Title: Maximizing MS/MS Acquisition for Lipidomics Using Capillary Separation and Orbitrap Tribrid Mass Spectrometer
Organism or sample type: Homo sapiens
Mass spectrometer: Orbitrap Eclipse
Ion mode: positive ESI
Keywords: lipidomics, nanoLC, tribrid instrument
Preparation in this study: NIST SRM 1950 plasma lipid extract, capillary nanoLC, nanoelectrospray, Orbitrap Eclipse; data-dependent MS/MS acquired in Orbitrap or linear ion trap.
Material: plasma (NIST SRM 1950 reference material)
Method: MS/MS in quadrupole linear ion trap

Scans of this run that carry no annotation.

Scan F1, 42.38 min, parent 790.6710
70.0410/1.1
86.0980/2.0
88.1210/19.6
120.9980/1.3
142.0721/100.0
184.0370/49.4
184.9970/11.1
186.0210/4.2
187.0210/1.1
201.9510/1.0
607.5211/1.1
649.5530/1.9
731.6300/1.8
731.9510/1.1

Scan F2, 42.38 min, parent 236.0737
55.9370/14.3
56.9091/61.4
57.9490/15.2
58.9890/15.8
73.9290/15.7
76.9730/11.4
95.0450/34.7
102.0751/23.6
104.0800/21.8
105.0230/10.6
108.9980/4.5
133.0970/11.2
135.0691/7.5
140.9430/30.5
170.8780/4.6
178.8401/7.1
179.2290/4.6
179.8960/17.8
180.2070/31.1
218.0851/9.0
219.0410/100.0
219.9090/6.1

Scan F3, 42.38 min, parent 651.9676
264.2151/13.8
265.0591/6.5
371.7890/4.9
383.6841/19.7
384.0701/9.6
398.6960/10.2
399.8210/13.0
401.7581/5.3
425.8450/49.0
440.9001/11.9
441.7471/8.1
467.7740/37.8
468.2281/10.8
482.8040/24.8
483.8250/7.4
509.8500/47.7
510.7740/5.3
524.9880/35.0
551.9980/100.0
567.7570/4.8
583.9910/21.1
633.6321/18.4

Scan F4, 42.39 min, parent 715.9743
356.7430/37.9
384.7210/54.3
385.1150/30.6
399.7810/33.1
400.8000/22.5
425.7751/13.3
426.8130/79.1
441.8260/34.2
468.8170/79.5
483.7971/35.0
495.8390/10.8
510.9510/100.0
514.8610/41.0
515.7770/10.5
536.8380/11.4
537.7360/9.7
542.8550/30.4
564.0410/9.6
564.7290/15.7
578.9951/64.7
592.0120/24.7
606.0311/48.7

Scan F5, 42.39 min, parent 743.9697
184.0970/100.0
385.7730/14.1
400.8560/10.8
412.5070/13.5
412.9810/8.4
413.4570/11.2
413.7910/13.3
427.9960/9.2
428.8130/18.6
429.8290/9.8
454.7141/16.1
455.7331/26.4
456.3221/11.2
470.6920/15.4
497.7470/53.0
512.0090/15.1
512.7131/30.3
539.8890/73.0
603.4930/11.5
620.8890/18.0
621.8160/35.6
622.1400/20.8

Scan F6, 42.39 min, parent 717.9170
184.0050/70.3
385.7610/22.4
386.8300/56.7
400.6760/27.6
401.6640/23.4
425.7981/21.1
426.7010/31.2
428.7251/66.6
443.9231/19.9
470.8830/79.2
485.8170/54.0
495.8130/37.8
510.8860/20.8
512.9850/100.0
516.8221/30.3
523.7451/37.5
544.9560/44.9
565.9940/38.1
566.9630/28.4
580.9960/52.9
594.1320/40.5
607.9850/53.4

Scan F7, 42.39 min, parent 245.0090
54.9600/69.3
56.9200/49.8
83.0530/63.6
84.0490/63.3
93.0121/27.1
95.1200/34.1
97.1320/25.5
98.9930/70.6
105.0410/53.4
109.1050/28.6
119.0940/91.1
121.0451/45.1
133.0720/100.0
142.9440/38.0
144.9770/65.5
147.1300/42.6
161.0331/97.5
163.0571/65.0
175.0930/29.3
189.0490/49.4
202.9681/26.7
216.9670/35.4

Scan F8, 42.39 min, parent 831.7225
81.0201/7.8
85.0681/8.3
95.0390/9.8
151.0780/36.8
177.0220/8.0
184.0310/21.9
191.0890/12.4
205.0791/10.5
283.1471/11.8
284.9741/8.1
287.0210/17.9
299.1140/17.1
301.1111/14.9
415.3221/33.6
524.5540/35.7
525.5840/31.8
552.4310/11.1
565.4470/37.3
570.5571/14.7
571.5740/64.2
572.6281/100.0
648.4340/8.2

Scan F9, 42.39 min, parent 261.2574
54.9881/21.3
56.9750/55.0
69.0240/30.2
71.0041/26.4
81.1130/40.6
83.0860/25.1
93.1170/89.4
95.0930/64.5
107.0590/81.6
109.1150/79.7
120.9520/33.5
123.1611/26.4
131.0150/21.3
135.1451/86.3
149.1161/100.0
160.9881/20.0
177.0740/24.4
191.0600/22.1
205.1420/36.6
215.1991/24.4
219.0240/79.3
243.2751/33.8

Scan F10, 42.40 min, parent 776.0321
102.0641/100.0
358.8421/17.7
386.7790/15.8
428.7780/21.3
469.8120/17.0
470.8790/33.1
471.1800/15.1
484.6640/13.4
485.7250/19.5
511.8231/19.1
512.8860/70.2
516.8200/28.6
517.8981/15.7
527.8611/13.5
543.8431/14.8
544.9620/45.0
554.9711/20.5
566.0130/22.9
566.8890/14.1
581.0780/26.6
607.9460/32.4
718.0220/35.9

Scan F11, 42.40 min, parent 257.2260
54.9760/22.4
56.9511/75.3
67.0630/22.0
71.0201/31.0
81.1060/48.6
93.0970/24.8
95.0480/64.2
105.1001/38.2
107.1170/27.2
109.1220/81.4
119.0350/28.8
121.1230/54.4
123.1040/26.5
133.0450/48.0
135.1350/87.1
147.1391/100.0
149.0380/51.1
159.0590/27.8
161.1030/83.0
175.1931/70.2
187.1330/29.5
201.1390/42.5

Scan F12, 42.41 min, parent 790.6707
85.0860/1.6
86.0630/4.2
121.0960/2.1
135.0610/1.7
142.0630/8.3
144.1640/2.7
184.0331/100.0
185.0521/2.6
264.2390/5.4
314.2780/10.5
314.6730/1.8
315.2310/14.1
493.5440/7.1
519.4060/4.3
521.5731/4.3
547.4810/3.6
549.3840/2.4
609.5571/1.7
651.5721/6.3
733.5800/4.1
774.8200/1.8
775.3680/7.8

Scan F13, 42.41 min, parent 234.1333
44.9200/22.1
54.9840/12.5
57.0660/11.8
70.0061/4.2
83.0361/12.2
89.0871/8.8
93.0280/10.6
95.0531/4.8
99.1300/9.9
108.0541/5.7
111.0810/61.5
122.1301/4.4
129.0220/7.4
147.0310/4.1
148.9741/4.3
149.9570/4.9
155.1280/67.9
173.1501/100.0
178.0650/4.7
199.0810/17.4
206.2040/5.1
217.0320/93.0

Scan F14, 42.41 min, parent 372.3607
56.9471/38.0
59.9981/10.5
74.0160/13.2
91.0620/47.8
92.0130/14.1
101.0100/47.0
102.0311/16.7
111.0240/82.6
112.0650/27.6
129.0690/100.0
130.0461/44.1
147.0750/44.2
148.0120/27.7
149.0430/15.1
249.1730/15.3
267.1790/14.3
277.1530/10.5
284.9880/27.1
286.0610/61.9
302.0791/11.2
356.0290/26.9
358.8170/58.9

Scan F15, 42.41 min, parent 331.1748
56.9960/14.6
66.9310/6.0
68.9321/5.1
70.9670/11.7
81.0710/5.1
83.0681/8.0
85.1000/7.9
91.0690/9.3
92.0560/8.5
95.0540/9.6
97.1171/4.7
99.0151/100.0
107.9430/6.4
109.1101/5.6
121.0150/5.6
148.9131/13.7
177.0421/5.2
211.0750/6.1
228.9970/23.2
271.0331/31.3
289.1460/5.1
313.2440/15.3

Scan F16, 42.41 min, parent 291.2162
56.9420/24.8
83.0900/19.2
95.1080/17.7
100.9771/12.0
105.0671/32.4
107.1071/16.1
109.0840/20.8
121.0171/100.0
122.9981/20.3
137.1020/12.0
149.0641/15.6
164.9280/13.0
178.9280/17.0
189.0140/22.7
196.8380/32.9
197.1900/20.0
202.8531/11.7
213.0480/18.5
217.0360/23.8
231.0791/19.5
248.9290/10.7
273.3260/18.2

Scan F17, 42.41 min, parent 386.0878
72.9761/24.5
73.9840/33.1
91.0441/19.2
98.9641/14.7
149.0190/26.1
149.9470/15.0
166.9610/20.3
167.9940/8.1
221.0701/31.4
222.0420/41.7
224.9950/81.6
226.0110/100.0
226.9860/9.5
228.1061/10.8
239.1111/36.8
240.0470/50.9
244.9640/8.1
296.1610/21.0
298.8451/9.5
299.9850/20.5
327.1950/13.2
358.0041/85.0

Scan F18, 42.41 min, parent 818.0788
86.0490/14.3
125.0780/9.7
135.1081/10.3
184.0491/100.0
184.9030/19.2
186.1790/9.7
354.8250/14.7
359.0910/9.2
384.7150/18.8
386.8510/9.4
426.6750/15.2
468.6510/9.8
484.9900/8.9
510.7670/23.1
525.8281/17.5
526.7080/17.9
549.1630/11.9
552.8000/23.8
553.1880/16.8
584.9950/15.1
648.1110/8.9
681.8630/9.7

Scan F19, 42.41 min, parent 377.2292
57.0550/6.5
71.0150/2.9
89.0060/5.4
102.1100/100.0
105.0641/14.1
123.9080/3.5
128.9430/6.2
135.1410/12.7
137.0231/2.7
150.0140/5.0
178.9090/4.1
179.2261/6.9
184.9601/4.7
193.1651/2.8
195.0881/3.5
220.2411/3.4
225.0590/2.7
281.9670/2.6
317.9330/2.8
336.1530/57.0
349.9680/2.6
363.3910/2.6

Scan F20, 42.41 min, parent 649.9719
81.0860/26.7
95.0951/15.7
361.4090/19.4
373.1420/22.5
381.9081/32.2
399.6930/16.1
423.7940/26.6
438.9380/12.6
440.2010/11.0
441.9630/28.0
465.8880/69.9
466.5521/11.1
507.8630/36.4
508.2330/20.2
523.0650/61.6
540.3580/16.3
550.0550/100.0
582.0240/37.9
582.4870/13.1
590.2900/11.0
621.9410/11.7
632.0751/19.1

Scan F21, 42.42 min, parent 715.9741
184.0540/22.0
357.8380/28.6
386.7020/59.3
400.7991/19.8
401.7550/36.0
402.7300/29.8
427.8950/20.4
428.8651/93.7
442.8531/21.1
443.8150/40.1
469.7730/20.6
470.7950/49.1
481.9411/19.4
485.9041/30.7
495.9091/24.8
497.8481/18.4
512.8950/100.0
516.6310/19.7
544.9960/43.1
580.9171/68.1
593.8751/22.3
608.0170/39.9

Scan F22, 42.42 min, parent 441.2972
57.0170/4.6
71.0860/3.5
80.9830/3.0
83.0700/2.9
95.1181/9.1
97.0010/5.7
98.9911/100.0
102.1120/4.4
126.9871/3.4
133.0131/3.0
152.9400/3.1
158.9971/12.4
180.9761/5.8
199.0771/3.0
203.1380/2.9
213.1790/2.9
265.2921/7.1
352.0290/49.8
381.1210/9.7
381.4550/9.8
384.8920/3.6
423.3230/3.4

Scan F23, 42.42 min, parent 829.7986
85.1160/7.9
95.0681/8.0
109.0180/8.5
151.0081/37.5
183.9700/16.4
191.1350/9.9
205.1071/10.4
283.0480/9.4
285.1071/10.8
286.9920/16.7
287.3490/7.3
299.1250/10.4
301.1840/16.3
415.3250/25.7
523.5651/9.8
524.5751/27.7
525.5590/28.4
552.3071/7.7
565.4540/44.7
570.5770/23.0
571.6230/81.5
572.5261/100.0

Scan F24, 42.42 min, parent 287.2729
57.0381/43.5
69.0790/84.6
81.0791/75.1
83.0640/39.1
93.1050/35.5
97.0910/27.3
99.0500/36.8
105.1380/39.8
109.0691/74.8
111.1170/35.9
119.0250/48.3
121.1220/62.2
123.1460/41.1
133.1270/61.1
135.1400/100.0
147.0571/82.0
149.0790/29.5
161.1090/83.1
175.1140/93.7
189.1360/39.3
203.1990/28.8
231.1320/31.9

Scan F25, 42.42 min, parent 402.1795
91.0610/13.8
99.0130/70.1
100.1101/19.2
128.9810/16.7
149.0590/18.2
149.9881/16.6
166.9200/16.7
167.9380/17.2
171.1830/25.8
185.1800/18.2
221.1190/29.1
222.1391/28.5
225.0350/82.8
225.9850/100.0
226.9440/11.8
239.0470/34.5
240.0990/51.2
295.0540/19.4
296.1180/63.4
299.0990/16.6
299.9960/36.7
313.9650/21.4

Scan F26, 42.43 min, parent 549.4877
67.0540/36.1
69.0251/48.5
71.0660/52.3
80.9881/65.0
83.0190/71.7
95.0971/100.0
97.0841/49.7
109.1270/55.7
111.1301/33.5
121.1131/41.5
123.1240/45.6
125.1250/14.5
135.0600/43.2
137.1170/29.9
149.1130/16.5
151.0551/8.4
163.0610/9.3
211.2310/19.3
219.2650/32.2
237.1710/32.9
265.2940/22.4
313.3200/52.6

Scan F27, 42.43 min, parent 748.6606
74.0690/100.0
83.1060/3.8
95.0790/2.2
100.0640/24.6
147.0300/1.7
184.0220/35.5
185.0551/6.6
227.0640/1.9
344.9001/2.4
364.2241/3.8
385.1940/6.7
400.8911/1.4
456.6830/1.5
497.0050/2.2
497.6650/1.4
546.9230/1.8
564.4970/1.7
607.5190/2.3
624.5320/2.0
624.8671/1.7
625.3060/2.3
731.6650/1.3

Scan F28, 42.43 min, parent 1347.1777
124.1340/6.0
303.0831/12.7
329.1681/17.1
357.6570/12.2
398.6640/7.0
398.9691/10.4
406.4951/7.2
466.8420/14.5
510.0910/7.6
575.3230/10.5
585.3700/12.6
592.5370/7.9
625.6880/12.0
671.3350/6.3
672.6780/20.6
697.5870/100.0
698.7281/83.3
762.6150/6.4
769.9631/15.7
786.7020/12.4
959.7890/9.4
1005.4090/6.8

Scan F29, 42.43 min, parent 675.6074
81.0751/16.5
95.0131/12.4
97.1300/9.6
175.2040/8.9
184.0830/100.0
355.2180/7.1
355.9180/11.9
369.3280/15.2
384.0750/10.9
387.3600/12.8
398.7020/21.4
399.3750/16.6
425.7890/42.9
440.7720/13.1
467.3330/8.6
467.8511/28.6
482.8830/10.4
509.8190/37.2
524.6970/8.9
525.0170/13.0
551.9590/54.7
584.0720/6.9

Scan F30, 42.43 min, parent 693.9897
81.0981/5.6
109.1311/7.9
123.0770/4.2
135.1270/11.0
147.1171/17.7
148.0650/4.7
149.1510/6.2
161.1160/15.3
162.0511/4.8
175.1761/8.6
189.1560/4.7
203.1910/5.6
215.2240/4.5
233.2681/4.3
243.1991/5.7
259.2690/4.7
369.3770/72.3
370.3391/100.0
425.9180/4.7
509.9600/6.9
524.8410/6.3
551.9901/11.4

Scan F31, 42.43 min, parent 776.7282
85.0360/34.7
86.0561/20.5
146.8180/27.6
184.1610/84.9
426.7771/19.2
427.7710/55.7
442.7310/18.8
468.9391/24.1
469.8720/34.6
484.8550/18.2
511.9150/100.0
514.8831/25.5
515.9120/31.7
544.0331/36.9
553.9440/23.8
579.7900/25.8
592.5820/20.8
593.7350/60.2
606.9561/36.0
652.5140/30.6
717.0231/65.1
717.6890/18.5

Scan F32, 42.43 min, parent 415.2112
71.0440/8.9
73.0000/4.8
88.0081/1.9
90.9861/7.6
92.0870/2.1
101.0351/4.0
102.0790/3.5
111.0021/7.5
119.1080/100.0
127.1441/2.5
129.0501/8.0
134.9510/3.2
147.0130/5.4
150.9450/3.4
152.0670/2.2
182.2160/2.1
202.1260/3.0
216.0720/3.6
255.2731/2.0
344.9691/2.7
345.7650/7.8
346.1790/4.6

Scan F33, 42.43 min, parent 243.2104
54.9851/88.2
56.9880/6.0
73.0441/23.8
81.0831/6.6
83.0431/100.0
93.0200/5.6
95.0650/8.7
102.9630/4.0
107.1150/4.3
110.1261/4.4
114.0021/4.7
134.1270/8.0
147.1070/4.3
148.0970/8.6
159.9610/10.8
161.9980/5.4
163.0190/4.6
170.9071/4.1
188.1510/9.7
215.9101/6.3
216.2370/4.4
226.1281/8.4

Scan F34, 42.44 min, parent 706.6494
86.0170/4.0
123.0090/1.7
184.0500/100.0
185.0440/13.2
186.0251/4.7
214.9681/2.3
264.3170/2.3
292.6871/2.3
352.7601/1.9
353.7771/2.2
354.7900/2.4
369.3931/2.0
401.1481/1.8
414.9810/1.8
417.2030/1.7
428.9110/1.8
444.3900/1.7
469.7141/2.0
585.5571/2.5
619.6160/2.1
628.4800/2.0
689.7781/2.5

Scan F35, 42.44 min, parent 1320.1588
229.1840/5.0
238.9960/2.0
303.2220/25.0
426.8590/6.8
501.0670/3.3
523.6900/7.2
578.8110/2.6
671.5911/100.0
672.0851/10.6
768.0890/1.7
792.6560/3.1
857.8140/2.4
868.0250/3.0

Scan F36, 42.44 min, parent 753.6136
86.1020/3.9
104.1120/1.1
125.0220/1.4
184.0641/100.0
184.9971/28.7
186.0450/11.0
570.5540/12.2

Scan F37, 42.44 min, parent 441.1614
56.9980/3.0
71.0650/1.7
83.0820/2.6
94.9820/2.7
99.0650/100.0
111.0380/1.6
123.0091/1.7
135.1781/2.7
153.1520/1.7
158.9701/6.0
181.1360/5.7
265.2551/1.8
284.2780/2.7
329.2401/2.0
352.1030/39.1
356.7770/20.1
370.4280/5.2
370.9841/4.2
381.2000/5.0
384.2100/1.8
384.9530/3.8
399.0420/4.4

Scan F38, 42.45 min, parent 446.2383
71.0260/4.2
91.0760/16.0
92.0910/4.5
99.0291/100.0
149.0341/15.2
167.1021/11.5
167.9910/6.0
185.0820/6.1
186.1130/5.4
203.0710/25.9
204.0710/21.7
205.0681/11.1
223.0681/4.3
224.9780/8.4
226.0440/6.1
269.0520/4.4
313.1920/5.0
326.0030/6.1
341.9760/10.1
344.0341/4.1
358.9830/22.1
359.9610/81.0

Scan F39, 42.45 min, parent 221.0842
56.9770/4.6
58.9800/2.0
62.9001/1.9
69.0340/2.9
73.0031/14.3
75.0041/6.5
81.0260/2.4
89.0580/2.5
91.0370/16.9
97.1221/3.7
98.9940/2.3
107.0801/3.2
121.0760/3.4
135.0900/3.0
139.0010/2.1
149.0201/100.0
163.0640/2.9
165.0760/2.2
177.0860/7.0
181.1090/2.0
195.1830/2.2
209.0650/7.6

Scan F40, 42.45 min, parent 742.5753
81.0610/1.1
86.0530/3.9
123.1270/1.3
124.9320/1.8
184.0291/100.0
185.0260/1.1
354.8380/1.1
385.0261/1.3
400.7470/1.4
413.8560/2.4
426.6540/1.2
428.7340/1.9
470.7971/2.3
480.1940/1.8
512.9920/1.1
526.9000/1.1
539.7211/2.6
540.0680/3.7
548.5811/1.5
603.5181/19.4
621.5650/2.3
621.9901/3.4

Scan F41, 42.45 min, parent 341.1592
54.9500/15.1
56.9561/15.6
67.0781/6.2
68.9510/2.9
71.0200/9.1
73.0250/95.2
81.0070/8.1
83.0151/4.7
91.1261/100.0
95.1090/10.0
97.0471/4.2
99.0860/80.4
108.9330/3.7
110.9891/3.8
113.0130/3.5
135.0350/3.6
159.0970/2.9
182.1260/3.9
202.9841/2.8
281.0951/2.8
285.2180/4.8
325.0291/42.1

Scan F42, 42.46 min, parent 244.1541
54.9380/79.6
69.0920/5.2
72.9151/22.2
81.0981/9.5
83.0940/100.0
106.0430/4.0
107.0491/5.3
109.0700/6.2
111.9280/7.3
114.0200/7.0
130.0191/6.7
130.9841/3.8
131.9390/4.9
135.1691/3.7
136.1471/4.6
148.0890/9.9
159.8920/15.1
173.0151/4.7
188.0310/7.9
215.8160/4.5
216.1511/6.2
244.1540/53.8

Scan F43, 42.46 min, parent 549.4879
69.0231/5.1
71.0451/6.2
73.0000/7.5
81.0531/5.4
85.0591/6.1
91.0090/5.2
95.0611/8.4
97.1241/6.3
109.1280/4.7
123.0820/5.1
149.0891/23.2
166.9800/19.8
221.0681/72.1
225.0220/50.6
227.0010/7.0
239.1051/100.0
281.0500/6.0
295.1281/33.0
299.0251/39.9
313.2460/5.3
355.2230/6.7
369.1870/31.6

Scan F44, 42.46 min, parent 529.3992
60.0440/1.4
85.0450/3.8
86.0350/7.7
102.0871/35.2
103.0720/7.6
104.0760/79.3
123.0880/1.7
149.1850/1.4
183.9581/100.0
283.3000/2.1
284.1810/2.0
346.3450/4.0
365.4510/1.1
384.6541/2.0
410.9500/2.4
429.7280/1.6
452.2151/2.8
458.2261/1.2
510.6230/1.1
511.5031/10.3
511.8951/1.6
512.2350/1.7

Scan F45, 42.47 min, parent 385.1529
72.9960/20.6
91.0081/16.8
149.0410/20.5
149.9440/9.4
150.9010/8.9
167.0140/21.5
168.9911/13.3
221.0971/36.6
222.9750/50.0
225.0560/65.1
226.0530/17.0
227.0000/100.0
239.0280/18.0
239.9600/9.4
240.8920/14.6
241.2400/9.9
283.0561/7.3
297.1670/18.1
298.2740/10.1
299.3191/10.3
301.1250/25.1
358.7950/61.1

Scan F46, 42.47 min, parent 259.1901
56.9400/32.6
68.9911/27.2
71.0780/14.3
80.9721/36.1
91.0300/12.4
93.1280/15.6
94.9901/37.4
105.1090/35.9
107.0331/23.4
109.0810/22.7
110.9710/15.0
119.1300/44.1
121.0540/20.4
123.0100/31.5
129.1150/12.8
147.0860/100.0
149.1241/15.1
161.1140/36.1
175.0580/37.9
203.1461/15.0
217.1140/20.1
231.0800/13.9

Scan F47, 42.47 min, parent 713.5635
95.0731/12.3
354.7951/29.1
382.8720/95.6
397.8930/21.2
398.9240/14.3
424.7820/100.0
466.8121/52.4
467.2160/19.9
481.7610/23.1
482.1130/17.8
482.5220/14.6
482.9300/14.0
493.0751/13.8
509.0290/80.2
534.8110/13.1
541.0110/14.4
547.2451/13.5
562.7870/14.4
576.9050/35.6
583.4510/16.6
603.9680/21.7
695.8730/14.8

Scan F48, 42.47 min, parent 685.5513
90.9271/3.5
95.0831/4.9
173.0071/3.4
183.9200/3.4
220.9711/3.8
222.1110/3.6
225.1501/5.5
239.0460/3.5
240.0420/3.8
272.3300/7.0
299.2561/6.1
354.9210/9.6
356.0591/5.4
358.9670/11.2
359.3440/5.3
360.0020/16.2
428.9691/9.3
430.2061/15.6
570.3021/4.2
570.6820/100.0
667.3090/4.4
685.5500/40.5

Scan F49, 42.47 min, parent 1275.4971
104.0620/17.5
147.1370/19.9
149.0800/17.1
356.7491/24.5
357.2060/18.3
371.8330/16.6
440.8930/24.2
454.1241/20.1
484.8441/19.5
496.8510/44.4
510.9530/27.3
511.5800/36.9
511.9710/54.1
525.6560/15.9
527.9691/15.4
530.9901/22.7
539.0890/24.0
578.7720/22.4
620.3961/46.6
620.8450/100.0
711.0660/22.4
721.0780/25.4

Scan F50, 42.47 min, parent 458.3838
70.9190/7.7
74.0991/8.9
88.0431/29.9
109.1471/8.4
127.1600/100.0
133.0190/15.1
181.0840/22.7
185.0280/8.7
199.0811/16.1
203.0270/50.6
209.1680/7.6
256.0060/6.9
269.1601/6.9
308.3430/62.9
308.8700/13.7
315.2850/12.0
356.9240/6.3
359.2280/6.2
398.1770/5.9
399.1950/5.9
402.3270/23.1
440.1781/11.0

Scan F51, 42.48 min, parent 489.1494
80.9151/11.0
97.0851/10.8
102.1291/15.3
104.9810/100.0
119.0560/21.2
120.9191/11.5
123.0220/83.3
201.1220/14.4
318.8741/9.9
328.2600/22.3
361.2650/12.3
377.0500/29.8
393.0000/11.9
393.3781/11.9
401.1900/14.5
411.0790/75.0
418.8610/13.6
419.2251/22.8
429.5240/10.2
433.2470/13.3
445.0200/9.5
461.0510/13.8

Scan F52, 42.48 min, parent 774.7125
100.1380/24.6
102.0910/6.8
125.0280/8.4
184.0401/100.0
185.0031/5.9
314.3481/85.1
383.4711/7.5
383.8480/5.6
425.7320/10.6
426.0951/5.6
440.8170/8.7
467.9670/12.8
482.8270/7.9
509.9770/30.8
513.9191/11.6
525.8580/5.2
541.7750/12.5
577.9380/14.6
591.1130/6.1
604.9650/8.3
650.5340/6.6
715.1160/11.7

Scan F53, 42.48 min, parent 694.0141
81.0200/4.8
95.0650/6.8
135.1460/11.8
147.0551/14.7
148.1521/6.0
149.0930/5.9
161.0951/17.4
162.1090/5.3
175.1830/9.5
243.2101/5.0
244.1190/4.7
259.2080/6.2
369.3830/78.3
370.3290/100.0
383.7910/9.3
425.7620/9.8
467.8410/9.5
482.8590/6.2
509.9270/14.8
524.9400/15.7
552.0491/29.6
584.0040/7.5

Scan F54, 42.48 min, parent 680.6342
130.1330/3.9
135.1541/5.9
209.0950/4.2
210.0040/4.7
289.1150/3.9
336.1670/6.9
369.0750/4.0
369.3920/5.2
487.7671/4.2
495.3470/87.0
512.3680/5.2
514.9830/18.6
530.4930/4.2
551.2991/100.0
556.9741/14.9
568.4360/4.1
607.4321/75.1
608.0051/6.7
652.4540/3.9
662.4951/24.5
663.1360/9.1
663.5710/34.5

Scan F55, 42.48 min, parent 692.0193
161.1040/9.0
369.0410/8.9
369.3720/37.5
369.7020/12.2
370.0780/10.7
370.4210/21.3
382.0000/9.9
382.6980/10.2
397.9620/9.6
423.7970/18.3
438.8451/15.7
439.9510/8.0
465.7990/20.5
466.6960/17.0
507.9140/44.2
508.9131/11.7
521.8840/8.0
522.9730/53.0
550.0540/100.0
554.8480/17.0
581.9570/14.3
632.0110/15.6

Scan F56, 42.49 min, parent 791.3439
86.1070/2.2
88.0691/2.3
111.0951/3.6
121.0701/3.5
124.9800/2.7
142.1301/4.1
184.0000/100.0
198.0980/3.1
264.1030/5.0
314.2440/30.6
315.2330/44.1
316.0771/2.6
508.1000/2.5
512.2550/2.2
519.6080/2.5
520.2880/2.3
521.5830/6.8
575.4540/2.1
651.3600/3.7
651.7111/8.1
736.3561/3.7
775.4041/15.4

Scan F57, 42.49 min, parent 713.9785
354.9320/14.3
382.6500/69.9
398.3231/14.0
398.7860/13.3
424.7180/55.6
439.8210/43.8
466.9341/63.4
470.8890/10.2
477.7561/9.1
481.8740/27.0
493.8251/15.9
508.8590/100.0
512.7101/20.1
513.0530/18.6
513.9080/8.9
519.9370/14.2
524.8461/12.2
534.9270/11.4
540.8931/22.8
576.8981/42.7
589.8630/16.7
604.0460/42.7

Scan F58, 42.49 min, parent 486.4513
59.0770/6.8
60.0391/100.0
73.9840/3.3
122.9970/2.3
187.0730/2.2
263.1150/2.0
282.9410/2.1
314.3120/2.0
343.3591/2.1
357.6820/2.1
358.7851/7.4
359.3580/3.6
373.6540/3.2
374.1250/2.2
374.6771/6.7
386.4510/2.3
400.2420/3.1
402.4960/2.4
402.9380/4.9
430.7421/3.1
450.8940/2.3
468.3591/5.7

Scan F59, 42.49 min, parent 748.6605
70.9530/1.6
74.0030/14.8
75.0160/2.5
83.0820/3.5
85.0610/11.7
88.1090/5.3
100.0510/2.5
102.1190/100.0
104.9840/2.2
109.0600/1.8
146.9911/4.7
183.9480/7.2
237.1401/1.8
361.2750/5.7
384.7570/2.5
387.3690/3.3
390.3720/2.1
511.4660/2.0
551.1490/2.3
609.5350/1.6
626.6000/10.3
732.8220/1.8

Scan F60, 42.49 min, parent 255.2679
54.9180/32.2
57.0100/100.0
68.9881/76.1
70.9850/31.8
81.0750/31.6
83.0440/45.4
85.0300/26.6
93.1230/24.5
97.0701/41.4
98.8700/20.6
107.0890/24.9
109.1100/28.7
111.1380/22.7
123.0090/23.5
147.1411/27.2
157.1320/24.7
159.0840/33.3
171.1280/23.0
173.1481/32.9
195.0570/39.6
199.1110/57.1
213.0451/20.7

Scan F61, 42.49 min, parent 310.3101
57.0050/48.3
58.9580/85.2
59.9251/13.1
69.0830/24.4
81.0020/7.0
84.9970/11.1
95.0051/12.8
101.0540/100.0
109.1030/15.0
111.0210/16.4
123.0640/10.3
127.9770/12.0
135.0190/10.2
177.1511/7.9
181.0680/7.5
191.2090/8.9
209.0950/10.6
233.1651/8.9
250.1940/9.1
265.1901/20.5
268.2600/7.8
275.2830/11.1

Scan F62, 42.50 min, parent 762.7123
87.1000/1.2
184.0170/100.0
185.0181/23.5
186.0320/10.7

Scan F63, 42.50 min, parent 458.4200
71.0781/9.1
73.9461/10.8
87.9090/23.4
109.1160/23.7
127.1340/100.0
180.9800/33.5
185.1530/10.7
194.0641/9.6
198.9460/14.8
203.0710/52.1
227.2121/7.6
284.3170/7.6
308.2470/75.5
315.1990/9.4
356.0580/6.6
358.0740/6.7
358.7121/9.7
402.2070/8.5
405.3461/10.7
440.2791/8.7
441.2890/7.5
443.2130/6.6
